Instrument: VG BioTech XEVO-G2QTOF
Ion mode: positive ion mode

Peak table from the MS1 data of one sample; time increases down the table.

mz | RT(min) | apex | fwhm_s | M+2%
199.171 | 7.13 | 1.4e2 | 4 | -
111.520 | 7.13 | 3.2e2 | 5 | -
158.001 | 7.13 | 1.4e2 | 1 | -
154.990 | 7.13 | 1.4e2 | 5 | -
132.532 | 7.13 | 1.4e2 | 1 | -
112.519 | 7.13 | 1.8e2 | 4 | -
453.273 | 7.14 | 1.6e2 | 3 | -
142.122 | 7.14 | 1.8e2 | 8 | -
113.061 | 7.14 | 1.2e2 | 6 | -
90.504 | 7.15 | 2.9e2 | 3 | -
185.154 | 7.15 | 2.1e2 | 2 | -
211.169 | 7.15 | 1.4e2 | 5 | -
139.990 | 7.15 | 1.5e2 | 2 | -
113.021 | 7.15 | 1.2e2 | 2 | -
158.004 | 7.16 | 1.8e2 | 1 | -
186.956 | 7.16 | 2.0e2 | 4 | -
113.016 | 7.17 | 1.9e2 | 4 | -
295.227 | 7.17 | 1.8e2 | 2 | -
141.985 | 7.17 | 1.6e2 | 3 | -
153.127 | 7.17 | 1.6e2 | 3 | -
139.985 | 7.17 | 1.9e2 | 1 | -
301.180 | 7.17 | 1.8e2 | 2 | -
186.983 | 7.17 | 1.7e2 | 3 | -
130.054 | 7.17 | 1.1e2 | 1 | -
102.034 | 7.17 | 1.4e2 | 3 | -
167.141 | 7.18 | 2.1e2 | 2 | -
199.987 | 7.18 | 1.8e2 | 4 | -
301.185 | 7.18 | 1.4e2 | 2 | -
199.165 | 7.18 | 1.2e2 | 1 | -
283.169 | 7.18 | 3.1e2 | 2 | -
163.040 | 7.18 | 1.3e2 | 3 | -
267.193 | 7.18 | 1.1e2 | 3 | -
125.095 | 7.19 | 1.4e2 | 1 | -
293.214 | 7.19 | 1.2e2 | 2 | -
171.101 | 7.19 | 1.8e2 | 2 | -
130.965 | 7.19 | 2.3e2 | 2 | -
147.930 | 7.19 | 1.2e2 | 3 | -
367.193 | 7.19 | 1.2e2 | 1 | -
128.951 | 7.20 | 2.2e2 | 3 | -
130.050 | 7.20 | 2.1e2 | 1 | -
471.276 | 7.20 | 1.2e2 | 2 | -
153.130 | 7.20 | 1.6e2 | 1 | -
128.948 | 7.20 | 1.5e2 | 6 | -
171.993 | 7.20 | 1.3e2 | 1 | -
188.954 | 7.20 | 1.2e2 | 1 | -
169.976 | 7.21 | 1.7e2 | 4 | -
139.986 | 7.22 | 2.3e2 | 4 | -
141.982 | 7.22 | 1.3e2 | 2 | -
486.298 | 7.22 | 2.7e2 | 2 | -
184.984 | 7.23 | 3.4e2 | 5 | -
434.238 | 7.23 | 3.3e2 | 2 | -
415.224 | 7.23 | 1.9e2 | 4 | -
514.327 | 7.23 | 2.7e2 | 3 | -
415.231 | 7.23 | 2.7e2 | 2 | -
486.280 | 7.23 | 2.6e2 | 3 | -
130.048 | 7.23 | 2.5e2 | 1 | -
508.224 | 7.23 | 1.8e2 | 3 | -
199.171 | 7.23 | 1.5e2 | 3 | -
163.041 | 7.24 | 1.4e2 | 1 | -
130.968 | 7.25 | 2.3e2 | 1 | -
147.934 | 7.25 | 1.6e2 | 3 | -
163.037 | 7.25 | 2.9e2 | 3 | -
110.022 | 7.25 | 2.6e2 | 4 | -
624.317 | 7.25 | 1.8e2 | 5 | -
142.122 | 7.25 | 1.6e2 | 4 | -
128.106 | 7.25 | 1.2e2 | 4 | -
449.103 | 7.25 | 1.2e2 | 3 | -
253.217 | 7.28 | 1.5e2 | 3 | -
182.984 | 7.28 | 1.3e2 | 3 | -
141.982 | 7.28 | 1.2e2 | 5 | -
90.506 | 7.29 | 2.8e2 | 8 | -
112.518 | 7.29 | 1.4e2 | 3 | -
437.271 | 7.29 | 1.3e2 | 1 | -
204.134 | 7.30 | 2.2e2 | 3 | -
153.128 | 7.30 | 1.9e2 | 2 | -
110.021 | 7.30 | 2.8e2 | 2 | -
199.170 | 7.30 | 1.7e2 | 5 | -
158.004 | 7.31 | 1.7e2 | 4 | -
113.019 | 7.31 | 1.2e2 | 3 | -
147.929 | 7.32 | 1.6e2 | 3 | -
295.225 | 7.32 | 1.2e2 | 1 | -
112.517 | 7.32 | 1.4e2 | 4 | -
130.971 | 7.32 | 1.1e2 | 2 | -
153.123 | 7.33 | 1.8e2 | 2 | -
195.990 | 7.33 | 1.3e2 | 2 | -
142.126 | 7.33 | 1.1e2 | 4 | -
223.986 | 7.34 | 1.4e2 | 3 | -
102.032 | 7.34 | 1.9e2 | 5 | -
251.203 | 7.34 | 1.5e2 | 2 | -
163.040 | 7.34 | 1.3e2 | 2 | -
186.983 | 7.35 | 2.2e2 | 2 | -
140.995 | 7.35 | 1.3e2 | 2 | -
199.166 | 7.36 | 1.3e2 | 3 | -
197.156 | 7.36 | 1.2e2 | 2 | -
91.504 | 7.36 | 2.1e2 | 2 | -
130.050 | 7.37 | 1.8e2 | 3 | -
182.958 | 7.37 | 1.2e2 | 3 | -
293.214 | 7.37 | 1.1e2 | 11 | -
153.129 | 7.37 | 2.3e2 | 2 | -
182.986 | 7.37 | 1.2e2 | 3 | -
